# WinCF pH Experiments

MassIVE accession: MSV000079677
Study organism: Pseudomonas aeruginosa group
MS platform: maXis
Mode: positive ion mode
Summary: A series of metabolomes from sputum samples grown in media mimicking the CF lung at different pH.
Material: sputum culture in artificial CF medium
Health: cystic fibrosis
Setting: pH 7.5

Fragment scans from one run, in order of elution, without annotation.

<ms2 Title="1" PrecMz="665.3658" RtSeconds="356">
<mz>102.0615 110.0290 135.1138 154.9826 179.1443 263.1533 267.0988 275.1207 286.1929 289.0213 295.1977 296.1958 339.2883 367.2344 391.1610 408.1043 409.1674 437.1932 438.1934 519.0880 613.0090 623.8644</mz>
<intensity>141 110 191 137 104 125 147 110 110 114 114 116 108 112 125 106 123 999 154 116 120 116</intensity>
</ms2>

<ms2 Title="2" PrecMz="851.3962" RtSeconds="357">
<mz>161.0947 184.0731 271.7119 284.0411 303.1196 305.1744 310.1814 319.0700 322.0988 407.9392 415.2207 416.2281 437.1935 438.1962 439.1958 474.2469 491.3326 522.0737 523.6281 597.1370 674.9815 695.3986</mz>
<intensity>30 37 33 30 31 31 31 42 30 33 34 58 999 364 107 35 36 37 32 37 31 32</intensity>
</ms2>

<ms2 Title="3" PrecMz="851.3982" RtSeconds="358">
<mz>119.0834 120.0779 135.0952 142.9391 184.0740 213.1609 251.1271 265.2694 331.9626 405.0937 427.2492 436.2201 437.1933 438.1971 438.2552 439.2020 474.2540 502.1737 512.9484 586.6236 588.3629 808.9980</mz>
<intensity>37 40 42 53 42 42 36 45 37 37 36 41 999 410 47 145 37 38 41 39 41 37</intensity>
</ms2>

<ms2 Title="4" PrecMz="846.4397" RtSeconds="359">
<mz>119.0816 135.0780 174.0617 181.0943 184.0704 259.0993 282.1476 293.2062 297.0137 305.3794 338.2432 415.2099 416.2093 417.2582 437.1963 438.2046 439.1977 494.8816 527.9310 562.8641 592.0815 657.1140</mz>
<intensity>232 270 168 115 144 126 126 110 139 148 110 331 128 117 999 122 141 128 119 137 110 168</intensity>
</ms2>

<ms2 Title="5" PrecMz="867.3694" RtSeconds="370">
<mz>313.2775 453.1676 454.1705 454.2717 455.1701 456.1698</mz>
<intensity>30 999 223 21 108 24</intensity>
</ms2>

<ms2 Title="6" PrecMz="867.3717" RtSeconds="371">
<mz>264.1892 311.2594 313.2721 437.0219 437.1941 438.1951 453.1687 453.2540 454.1736 454.2954 455.1666 456.1739 605.5468</mz>
<intensity>21 30 27 27 71 34 999 42 184 21 106 41 24</intensity>
</ms2>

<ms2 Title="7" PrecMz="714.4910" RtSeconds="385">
<mz>107.0818 135.0755 183.0095 252.2697 253.2708 264.2631 267.1442 281.1555 282.2784 283.2829 285.2017 298.2187 298.2657 300.2900 301.1736 302.3097 403.1998 428.2280 437.1928 438.1990 439.1971 577.5142</mz>
<intensity>110 102 92 133 118 98 92 98 999 261 95 251 109 141 145 95 91 86 678 209 122 150</intensity>
</ms2>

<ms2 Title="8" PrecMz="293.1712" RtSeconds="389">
<mz>91.0544 95.0582 136.0883 145.0550 147.0851 154.9900 159.0675 164.1163 166.0676 167.0656 168.0835 172.0769 183.0672 184.0748 185.0827 189.1647 190.9598 196.0730 197.0760 223.0894 266.9915 280.1085</mz>
<intensity>145 123 87 83 103 97 310 83 85 107 289 187 93 999 387 103 115 173 87 98 98 93</intensity>
</ms2>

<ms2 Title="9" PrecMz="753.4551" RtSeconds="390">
<mz>184.0732 185.1535 251.0169 304.1268 313.2730 337.1092 337.2345 339.2513 339.3080 339.3445 340.2450 340.3046 341.2550 364.1665 437.1947 437.2961 437.5381 438.1993 439.1999 441.7511 477.1692 485.2317</mz>
<intensity>108 67 86 67 74 87 110 331 75 99 105 73 72 78 999 92 89 341 98 67 86 70</intensity>
</ms2>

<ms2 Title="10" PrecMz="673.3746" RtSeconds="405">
<mz>98.0643 104.1047 119.0802 140.0700 145.1207 221.1961 251.1808 295.1941 315.1022 339.2847 353.3576 373.2737 381.2115 381.2586 382.2796 387.2862 414.7730 464.2701 504.2786 528.2098 544.3299 673.3832</mz>
<intensity>185 178 231 190 171 154 169 140 340 277 142 161 164 214 185 161 142 173 173 142 140 999</intensity>
</ms2>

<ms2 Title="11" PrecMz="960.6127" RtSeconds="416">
<mz>104.1056 142.0281 313.9779 339.2876 421.0924 437.1552 462.2967 463.2474 464.3391 480.3065 481.3103 482.3051 489.0183 493.2827 501.2971 542.2315 544.3396 676.2018 791.4382 905.2284 922.0035 958.6389</mz>
<intensity>102 129 112 327 139 115 219 121 127 999 554 104 114 131 144 108 110 100 123 104 119 114</intensity>
</ms2>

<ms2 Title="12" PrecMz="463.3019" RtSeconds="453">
<mz>98.9858 111.0383 121.0711 123.0388 135.0397 147.1139 194.1123 199.1001 215.0836 227.1364 252.1992 294.3140 312.1977 337.1638 357.2576 377.1868 381.0793 392.2976 415.3843 422.8477 458.7398 463.3018</mz>
<intensity>46 42 44 50 42 42 42 57 57 48 50 161 44 87 48 73 45 74 52 46 46 999</intensity>
</ms2>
